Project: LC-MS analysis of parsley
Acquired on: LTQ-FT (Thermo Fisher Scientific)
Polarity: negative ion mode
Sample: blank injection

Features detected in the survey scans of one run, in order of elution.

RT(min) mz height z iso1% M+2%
104.42 163.8497 1.1e3 - - -
104.47 693.5451 1.9e3 - - -
104.47 711.5064 1.7e3 - - -
104.47 826.5924 1.2e3 - - -
104.47 715.5374 8.8e2 - - -
104.47 678.5239 7.8e2 - - -
104.51 789.6135 2.6e3 - - -
104.51 707.5795 2.5e3 - - -
104.51 723.5191 2.3e3 - - -
104.51 502.4893 2.2e3 - - -
104.51 448.1877 1.9e3 - - -
104.51 745.5390 1.8e3 1 43 -
104.51 325.1430 1.6e3 - - -
104.51 394.8135 1.6e3 - - -
104.51 510.1879 1.1e3 - - -
104.51 736.5597 1.1e3 - - -
104.51 523.3320 1.1e3 - - -
104.51 703.5751 1.0e3 - - -
104.51 694.9574 9.4e2 - - -
104.51 135.5127 7.9e2 - - -
104.55 473.2711 2.1e3 - - -
104.55 496.3140 1.7e3 - - -
104.55 912.6305 1.3e3 - - -
104.55 557.3106 1.3e3 - - -
104.55 566.3466 1.2e3 - - -
104.55 576.3191 1.1e3 - - -
104.55 741.4729 9.7e2 - - -
104.55 806.5149 9.6e2 - - -
104.55 517.2223 8.5e2 - - -
104.55 395.4541 8.3e2 - - -
104.55 408.2865 7.4e2 - - -
104.60 783.5496 2.4e3 - - -
104.60 502.4992 2.2e3 - - -
104.60 368.5012 2.1e3 - - -
104.60 442.2838 1.9e3 - - -
104.60 279.1636 1.1e3 - - -
104.60 263.2179 1.0e3 - - -
104.60 661.3115 8.7e2 - - -
104.60 315.2543 8.0e2 - - -
104.64 737.5178 2.4e3 - - -
104.64 749.4295 1.3e3 - - -
104.69 425.2132 2.1e3 - - -
104.69 391.2889 2.0e3 - - -
104.69 1118.8855 1.3e3 - - -
104.69 509.3260 1.2e3 - - -
104.69 480.9225 1.1e3 - - -
104.69 435.2421 1.1e3 - - -
104.69 447.2975 1.1e3 - - -
104.69 570.1991 1.1e3 - - -
104.69 704.5513 1.0e3 - - -
104.69 963.5431 9.9e2 - - -
104.69 527.0766 9.4e2 - - -
104.69 455.2779 9.1e2 - - -
104.73 706.5873 2.0e3 - - -
104.73 756.5701 1.5e3 - - -
104.73 469.2859 1.3e3 - - -
104.73 430.2483 1.3e3 - - -
104.73 702.5439 1.2e3 - - -
104.73 766.4391 1.1e3 - - -
104.78 989.8387 1.2e3 - - -
104.78 506.3793 1.2e3 - - -
104.78 408.2789 1.1e3 - - -
104.78 677.5765 9.5e2 - - -
104.78 835.6189 9.1e2 - - -
104.78 753.5805 7.7e2 - - -
104.82 677.5255 2.4e3 - - -
104.82 678.5357 2.0e3 - - -
104.82 887.6077 1.9e3 - - -
104.82 520.2629 1.4e3 - - -
104.82 825.5891 1.4e3 - - -
104.82 368.5142 1.4e3 - - -
104.82 745.5475 1.3e3 - - -
104.82 712.5403 1.3e3 - - -
104.82 502.5125 1.3e3 - - -
104.82 545.2935 1.2e3 - - -
104.82 450.3156 1.0e3 - - -
104.87 571.3631 2.2e3 - - -
104.87 762.6014 2.1e3 - - -
104.87 470.2435 1.5e3 - - -
104.87 921.2541 1.4e3 - - -
104.87 739.5134 1.4e3 - - -
104.87 653.2988 1.1e3 - - -
104.87 744.9551 9.7e2 - - -
104.87 537.5794 8.4e2 - - -
104.91 555.3136 2.3e3 - - -
104.91 853.6071 2.3e3 - - -
104.91 687.5612 2.0e3 - - -
104.91 394.9763 1.6e3 - - -
104.91 528.3035 1.6e3 - - -
104.91 779.5918 1.4e3 - - -
104.91 753.5489 1.4e3 - - -
104.91 514.3075 1.1e3 - - -
104.91 764.5369 1.0e3 - - -
104.91 687.5494 9.5e2 - - -
104.91 708.5829 9.2e2 - - -
104.91 571.3448 8.6e2 - - -
104.95 706.5642 2.6e3 1 62 -
104.95 530.9677 2.4e3 - - -
104.95 754.5700 1.7e3 - - -
104.95 430.2174 1.4e3 - - -
